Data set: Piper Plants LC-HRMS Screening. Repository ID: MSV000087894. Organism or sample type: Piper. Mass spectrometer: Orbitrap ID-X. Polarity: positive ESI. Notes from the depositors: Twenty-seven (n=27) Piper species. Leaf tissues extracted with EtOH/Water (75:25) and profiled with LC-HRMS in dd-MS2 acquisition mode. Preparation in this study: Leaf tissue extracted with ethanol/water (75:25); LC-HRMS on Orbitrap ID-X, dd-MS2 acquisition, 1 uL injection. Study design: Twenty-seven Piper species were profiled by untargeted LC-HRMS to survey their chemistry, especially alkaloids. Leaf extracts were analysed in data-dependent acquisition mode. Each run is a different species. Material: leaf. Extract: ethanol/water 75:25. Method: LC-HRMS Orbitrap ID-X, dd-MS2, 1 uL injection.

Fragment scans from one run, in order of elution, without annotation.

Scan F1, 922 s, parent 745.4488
+++ (above 30% of base peak): 465.217; 521.317
+ (below 10%): 85.030; 93.071; 95.087; 97.030; 107.087; 147.119; 243.088; 247.135; 303.162; 337.278; 465.140; 583.406

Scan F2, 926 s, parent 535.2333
+++ (above 30% of base peak): 106.028; 255.113; 475.213
+ (below 10%): 121.065; 212.107; 476.221; 535.230

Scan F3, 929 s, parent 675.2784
+++ (above 30% of base peak): 515.241; 587.263
++ (10-30%): 497.230; 525.227; 526.198; 553.220; 571.267; 599.263
+ (below 10%): 498.240; 503.243; 543.273; 559.234; 570.222; 588.272

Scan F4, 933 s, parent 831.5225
+++ (above 30% of base peak): 519.291; 553.297; 831.520
++ (10-30%): 335.218; 521.305
+ (below 10%): 243.084; 333.203; 335.258; 453.208; 519.201; 551.281; 669.469; 717.417; 731.431

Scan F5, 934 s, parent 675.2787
+++ (above 30% of base peak): 553.226; 567.241; 570.229; 629.242
++ (10-30%): 447.259; 497.199; 503.247; 509.236; 514.240; 535.216
+ (below 10%): 470.244; 491.246; 515.247; 585.254

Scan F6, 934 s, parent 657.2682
+++ (above 30% of base peak): 657.269
++ (10-30%): 567.250; 569.257
+ (below 10%): 116.106; 211.244; 220.743; 249.162; 265.185; 553.215; 568.256; 622.817

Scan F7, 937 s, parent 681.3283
+++ (above 30% of base peak): 575.265
++ (10-30%): 496.269; 635.286
+ (below 10%): 347.183; 407.501; 440.208; 487.212; 495.264; 515.209; 529.225; 547.233; 552.331

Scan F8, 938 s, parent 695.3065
+++ (above 30% of base peak): 507.239; 608.298
++ (10-30%): 535.270; 579.266; 589.245; 593.273; 606.249; 607.286; 635.286
+ (below 10%): 462.241; 515.207; 517.222; 561.245; 621.271

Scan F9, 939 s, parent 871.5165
+++ (above 30% of base peak): 519.297; 593.295; 773.415; 871.525
++ (10-30%): 375.217; 495.185; 533.262
+ (below 10%): 175.950; 243.084; 335.258; 519.372; 588.365; 592.271; 611.361

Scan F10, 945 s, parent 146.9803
+++ (above 30% of base peak): 64.927
++ (10-30%): 105.954
+ (below 10%): 79.054; 123.964

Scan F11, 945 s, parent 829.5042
+++ (above 30% of base peak): 519.292; 520.296; 521.299; 551.280; 829.503
++ (10-30%): 331.188; 332.191; 333.199; 731.423; 743.434; 783.465; 811.487
+ (below 10%): 243.084; 533.265

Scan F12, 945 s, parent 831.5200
+++ (above 30% of base peak): 521.307; 551.282; 831.521
++ (10-30%): 333.202
+ (below 10%): 337.273; 520.294; 669.478; 719.431; 733.444; 785.472

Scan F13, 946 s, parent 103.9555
+++ (above 30% of base peak): 58.065; 60.081; 62.929
+ (below 10%): 59.073

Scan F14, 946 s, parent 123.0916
+++ (above 30% of base peak): 123.091
++ (10-30%): 82.065
+ (below 10%): 53.038; 55.054; 65.038; 67.041; 67.054; 79.054; 80.049; 80.057; 81.070; 106.065; 108.068; 108.076

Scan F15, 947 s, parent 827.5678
+++ (above 30% of base peak): 519.292; 531.255; 549.266; 809.478
++ (10-30%): 313.177; 331.188; 451.193; 729.415
+ (below 10%): 95.085; 133.101; 185.043; 243.084; 335.257; 591.315

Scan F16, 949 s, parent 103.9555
+++ (above 30% of base peak): 58.065; 60.081; 62.929
+ (below 10%): 85.096

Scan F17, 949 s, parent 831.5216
+++ (above 30% of base peak): 521.309; 551.283; 831.522
++ (10-30%): 333.203; 453.210; 733.448
+ (below 10%): 243.084; 337.272; 389.232; 439.194; 521.397; 651.455; 669.474; 719.435

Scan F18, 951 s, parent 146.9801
+++ (above 30% of base peak): 64.927
++ (10-30%): 105.954
+ (below 10%): 79.054; 123.964

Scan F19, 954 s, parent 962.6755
+++ (above 30% of base peak): 291.196; 313.274
++ (10-30%): 223.133; 273.185; 337.273; 365.232; 603.460
+ (below 10%): 97.101; 109.101; 125.096; 257.247; 575.502

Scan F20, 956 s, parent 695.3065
+++ (above 30% of base peak): 517.224; 563.266; 589.245; 607.257
++ (10-30%): 515.208; 621.270; 649.262
+ (below 10%): 90.973; 182.906; 517.307

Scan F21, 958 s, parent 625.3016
+++ (above 30% of base peak): 537.250; 625.303
++ (10-30%): 508.246; 509.255; 536.242; 579.262
+ (below 10%): 449.233; 463.259; 510.262; 523.235; 565.250; 569.276; 596.263; 597.284

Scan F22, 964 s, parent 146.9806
+++ (above 30% of base peak): 64.927
++ (10-30%): 105.954
+ (below 10%): 79.054; 123.964

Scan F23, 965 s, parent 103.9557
+++ (above 30% of base peak): 60.081; 62.929
++ (10-30%): 58.065

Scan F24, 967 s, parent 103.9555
+++ (above 30% of base peak): 60.081; 62.929
++ (10-30%): 58.065
+ (below 10%): 56.049

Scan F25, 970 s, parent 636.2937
+++ (above 30% of base peak): 420.235; 475.217; 477.232; 503.248; 549.290; 577.286
++ (10-30%): 460.230; 476.225; 492.255; 502.241; 521.224; 535.238; 559.273
+ (below 10%): 448.264

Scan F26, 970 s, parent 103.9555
+++ (above 30% of base peak): 60.081; 62.929
++ (10-30%): 58.065
+ (below 10%): 100.888

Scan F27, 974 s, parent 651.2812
+++ (above 30% of base peak): 501.229; 519.240; 563.230
++ (10-30%): 502.235; 503.209; 577.247; 605.255
+ (below 10%): 533.254; 564.274; 592.264; 596.437

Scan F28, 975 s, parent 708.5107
+++ (above 30% of base peak): 495.274; 551.338
++ (10-30%): 439.212
+ (below 10%): 383.148; 495.188; 607.402

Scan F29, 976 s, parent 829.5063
+++ (above 30% of base peak): 331.187; 521.308
++ (10-30%): 313.177; 531.255; 549.267; 731.430; 811.495; 829.503
+ (below 10%): 95.085; 109.101; 243.084; 337.274; 451.192; 593.326

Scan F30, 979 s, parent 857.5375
+++ (above 30% of base peak): 361.234; 519.292; 579.313; 857.535
++ (10-30%): 759.429
+ (below 10%): 243.083; 283.998; 335.257; 481.204; 695.482

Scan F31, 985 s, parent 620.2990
+++ (above 30% of base peak): 459.216; 519.238; 561.284
++ (10-30%): 460.225; 560.274; 588.270; 620.295
+ (below 10%): 461.232; 473.231; 487.216; 492.250; 533.256; 545.251; 605.274

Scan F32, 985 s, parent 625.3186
+++ (above 30% of base peak): 565.297; 625.317
++ (10-30%): 563.290; 564.294
+ (below 10%): 461.227; 462.230; 463.234; 464.242; 465.243; 475.238; 537.267; 579.281; 597.290

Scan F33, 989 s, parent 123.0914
+++ (above 30% of base peak): 82.065; 123.091
+ (below 10%): 53.039; 55.054; 65.038; 67.041; 67.054; 79.054; 80.049; 80.057; 81.070; 108.068; 108.076

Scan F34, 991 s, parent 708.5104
+++ (above 30% of base peak): 495.274; 551.338
++ (10-30%): 439.211
+ (below 10%): 89.061; 133.088; 383.147; 495.189; 607.399

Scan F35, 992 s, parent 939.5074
+++ (above 30% of base peak): 539.194; 540.196; 557.204; 558.207; 574.207; 659.362; 683.362
++ (10-30%): 521.307; 530.216; 546.210; 573.201; 615.209; 643.204; 777.549

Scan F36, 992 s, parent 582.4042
+++ (above 30% of base peak): 282.280; 299.307
++ (10-30%): 281.296

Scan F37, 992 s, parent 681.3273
+++ (above 30% of base peak): 493.261; 565.283; 594.321
++ (10-30%): 495.265; 496.269; 521.291; 575.266; 579.297; 593.312
+ (below 10%): 440.206; 448.267; 547.271; 552.329; 621.310

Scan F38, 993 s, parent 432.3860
+++ (above 30% of base peak): 164.083; 165.090; 166.094; 167.097
++ (10-30%): 206.126; 432.386
+ (below 10%): 168.100; 178.095; 205.122; 207.128

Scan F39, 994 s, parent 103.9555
+++ (above 30% of base peak): 60.081; 62.929
++ (10-30%): 58.065

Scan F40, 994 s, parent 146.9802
+++ (above 30% of base peak): 64.927
++ (10-30%): 105.954
+ (below 10%): 79.054; 123.964

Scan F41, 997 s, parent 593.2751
+++ (above 30% of base peak): 310.310; 565.280
++ (10-30%): 309.326; 475.214; 492.215; 537.282; 593.277
+ (below 10%): 282.280; 327.337; 338.341; 463.214; 477.227; 503.243; 533.256

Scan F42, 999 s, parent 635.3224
+++ (above 30% of base peak): 561.286; 635.323
++ (10-30%): 563.301
+ (below 10%): 105.065; 276.336; 447.216; 460.227; 461.233; 533.258; 607.290

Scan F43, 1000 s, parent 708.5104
+++ (above 30% of base peak): 495.274; 551.338
++ (10-30%): 439.211
+ (below 10%): 89.061; 133.088; 383.148; 495.189; 607.403

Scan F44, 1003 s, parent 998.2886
+++ (above 30% of base peak): 149.044; 268.978; 281.051; 285.010; 299.062; 341.018; 355.069; 359.028
++ (10-30%): 167.055; 223.064; 225.043
+ (below 10%): 303.021; 324.986; 344.977

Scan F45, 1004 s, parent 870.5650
+++ (above 30% of base peak): 459.219; 519.240; 531.242; 533.258; 592.270; 593.277
++ (10-30%): 492.254; 560.242; 591.264
+ (below 10%): 124.087; 198.805

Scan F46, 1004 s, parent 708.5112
+++ (above 30% of base peak): 495.278; 496.281; 552.344
++ (10-30%): 439.215; 440.217; 551.342
+ (below 10%): 89.061; 133.087; 383.146; 464.223; 608.401

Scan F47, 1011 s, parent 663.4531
+++ (above 30% of base peak): 439.203; 495.265
++ (10-30%): 383.140; 551.327
+ (below 10%): 327.077

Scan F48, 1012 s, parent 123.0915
+++ (above 30% of base peak): 82.065; 123.091
+ (below 10%): 53.038; 55.054; 65.038; 67.041; 67.054; 79.054; 80.049; 80.057; 81.070; 96.080; 108.068; 108.076

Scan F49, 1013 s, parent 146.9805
+++ (above 30% of base peak): 64.927
++ (10-30%): 105.954
+ (below 10%): 79.054; 123.964

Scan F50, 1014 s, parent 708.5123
+++ (above 30% of base peak): 495.274; 551.338
++ (10-30%): 439.211
+ (below 10%): 89.061; 383.149; 495.188; 607.402

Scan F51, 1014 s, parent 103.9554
+++ (above 30% of base peak): 60.081; 62.929
++ (10-30%): 58.065
+ (below 10%): 59.073

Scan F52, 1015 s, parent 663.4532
+++ (above 30% of base peak): 439.203; 495.265
++ (10-30%): 383.140; 551.328

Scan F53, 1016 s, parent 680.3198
+++ (above 30% of base peak): 495.267; 551.329
++ (10-30%): 439.204
+ (below 10%): 503.245; 593.277; 607.392

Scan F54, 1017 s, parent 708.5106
+++ (above 30% of base peak): 495.274; 551.338
++ (10-30%): 439.211
+ (below 10%): 383.148; 495.188; 607.401

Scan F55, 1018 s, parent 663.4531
+++ (above 30% of base peak): 439.203; 495.265
++ (10-30%): 383.140; 551.328
+ (below 10%): 327.077

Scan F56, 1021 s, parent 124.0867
+++ (above 30% of base peak): 124.088
++ (10-30%): 83.061
+ (below 10%): 63.044; 83.069; 100.076

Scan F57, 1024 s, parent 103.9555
+++ (above 30% of base peak): 60.081; 62.929
++ (10-30%): 58.065
+ (below 10%): 59.073

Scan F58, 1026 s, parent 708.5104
+++ (above 30% of base peak): 495.275; 496.278; 552.342
++ (10-30%): 439.212; 440.215; 551.339
+ (below 10%): 383.146; 384.148; 608.404

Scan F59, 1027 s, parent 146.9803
+++ (above 30% of base peak): 64.927
++ (10-30%): 105.954
+ (below 10%): 79.054; 123.964

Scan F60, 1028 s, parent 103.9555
+++ (above 30% of base peak): 60.081; 62.929
++ (10-30%): 58.065
+ (below 10%): 59.073

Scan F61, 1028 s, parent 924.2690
+++ (above 30% of base peak): 149.045; 281.051; 285.010; 299.062; 341.017; 355.069; 359.028
++ (10-30%): 167.056; 223.064; 225.043; 268.978
+ (below 10%): 221.085; 324.987; 344.976

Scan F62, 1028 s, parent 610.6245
+++ (above 30% of base peak): 282.280; 310.311
++ (10-30%): 281.296; 299.307; 309.327; 327.338
+ (below 10%): 311.296; 326.306

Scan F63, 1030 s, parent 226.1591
+++ (above 30% of base peak): 98.961; 116.972; 117.980; 226.160
++ (10-30%): 75.945; 99.969; 114.956; 115.964; 139.988; 140.996
+ (below 10%): 57.935; 58.942; 84.945; 132.967

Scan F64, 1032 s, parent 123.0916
+++ (above 30% of base peak): 82.065; 123.091
+ (below 10%): 53.038; 55.054; 65.038; 67.041; 67.054; 79.054; 80.049; 80.057; 81.070; 107.068; 108.068; 108.076

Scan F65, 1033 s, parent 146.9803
+++ (above 30% of base peak): 64.927
++ (10-30%): 105.954
+ (below 10%): 79.055; 123.965

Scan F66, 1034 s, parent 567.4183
+++ (above 30% of base peak): 282.278; 283.281; 284.284; 310.310; 311.312; 312.315
++ (10-30%): 281.294; 300.307
+ (below 10%): 299.304; 301.311; 309.325; 327.336; 328.338; 329.341

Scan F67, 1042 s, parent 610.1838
+++ (above 30% of base peak): 282.279; 310.310
++ (10-30%): 281.295; 285.010; 299.306; 309.326; 327.336; 355.069
+ (below 10%): 91.057; 149.045; 221.084; 239.095; 268.978; 299.062

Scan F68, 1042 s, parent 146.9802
+++ (above 30% of base peak): 64.927
++ (10-30%): 105.953
+ (below 10%): 79.054; 123.964

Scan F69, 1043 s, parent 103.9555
+++ (above 30% of base peak): 60.081
++ (10-30%): 58.065; 62.929
+ (below 10%): 59.073

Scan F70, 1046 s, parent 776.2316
+++ (above 30% of base peak): 149.045; 223.064; 281.052; 285.011; 299.063; 341.019; 355.071; 359.029
++ (10-30%): 91.057; 225.044; 268.979
+ (below 10%): 167.056; 227.023; 344.977

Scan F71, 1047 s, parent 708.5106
+++ (above 30% of base peak): 495.274; 551.337
++ (10-30%): 439.211
+ (below 10%): 383.148; 495.188; 607.402

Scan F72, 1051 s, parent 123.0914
+++ (above 30% of base peak): 123.091
++ (10-30%): 82.065
+ (below 10%): 53.038; 55.054; 65.038; 67.041; 67.054; 79.054; 80.049; 80.057; 81.057; 81.070; 108.068; 108.076

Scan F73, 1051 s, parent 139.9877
+++ (above 30% of base peak): 59.930
++ (10-30%): 55.054; 100.957; 118.967
+ (below 10%): 57.070

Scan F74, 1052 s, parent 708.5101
+++ (above 30% of base peak): 495.274; 551.338
++ (10-30%): 439.211
+ (below 10%): 383.149; 495.189; 607.400

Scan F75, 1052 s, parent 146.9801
+++ (above 30% of base peak): 64.927
++ (10-30%): 105.954
+ (below 10%): 79.054; 123.964

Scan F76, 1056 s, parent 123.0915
+++ (above 30% of base peak): 82.065; 123.091
+ (below 10%): 53.038; 54.042; 55.054; 65.038; 67.041; 67.054; 79.054; 80.049; 80.057; 81.070; 108.068; 108.076

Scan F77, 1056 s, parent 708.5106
+++ (above 30% of base peak): 495.274; 551.338
++ (10-30%): 439.211
+ (below 10%): 383.147; 495.189; 607.400

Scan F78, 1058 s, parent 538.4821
+++ (above 30% of base peak): 282.279; 283.283
++ (10-30%): 281.296; 300.309
+ (below 10%): 133.086; 299.306

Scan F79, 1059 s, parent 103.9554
+++ (above 30% of base peak): 60.081; 62.929
++ (10-30%): 58.065
+ (below 10%): 61.011

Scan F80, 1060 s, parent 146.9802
+++ (above 30% of base peak): 64.927
++ (10-30%): 105.954
+ (below 10%): 79.054; 123.964

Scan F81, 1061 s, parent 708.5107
+++ (above 30% of base peak): 495.274; 551.338
++ (10-30%): 439.211
+ (below 10%): 383.148; 495.188; 607.401

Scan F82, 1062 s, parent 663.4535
+++ (above 30% of base peak): 439.203; 495.265
++ (10-30%): 383.141; 551.327
+ (below 10%): 327.078; 663.459

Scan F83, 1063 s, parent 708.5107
+++ (above 30% of base peak): 495.274; 551.337
++ (10-30%): 439.211
+ (below 10%): 383.147; 495.189; 607.401

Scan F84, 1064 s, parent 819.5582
+++ (above 30% of base peak): 525.340; 535.288; 819.559
+ (below 10%): 95.085; 98.925; 116.139; 146.022; 166.177; 244.752; 266.703; 494.109; 646.212

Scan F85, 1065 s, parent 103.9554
+++ (above 30% of base peak): 60.081
++ (10-30%): 58.065; 62.929

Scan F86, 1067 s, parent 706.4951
+++ (above 30% of base peak): 495.274; 551.337
++ (10-30%): 439.210
+ (below 10%): 283.267; 383.147; 493.260; 549.321; 607.399

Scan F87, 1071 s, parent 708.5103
+++ (above 30% of base peak): 495.274; 551.338
++ (10-30%): 439.211
+ (below 10%): 383.147; 495.188; 607.401

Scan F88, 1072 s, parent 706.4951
+++ (above 30% of base peak): 495.274; 551.338
++ (10-30%): 439.211
+ (below 10%): 383.148; 495.189; 607.402

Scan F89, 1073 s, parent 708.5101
+++ (above 30% of base peak): 495.274; 551.338
++ (10-30%): 439.211
+ (below 10%): 383.148; 495.189; 607.401

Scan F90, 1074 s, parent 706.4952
+++ (above 30% of base peak): 495.274; 551.338
++ (10-30%): 439.211
+ (below 10%): 383.147; 495.189; 607.401

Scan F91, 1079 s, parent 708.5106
+++ (above 30% of base peak): 495.274; 551.338
++ (10-30%): 439.211
+ (below 10%): 383.148; 495.189; 607.402
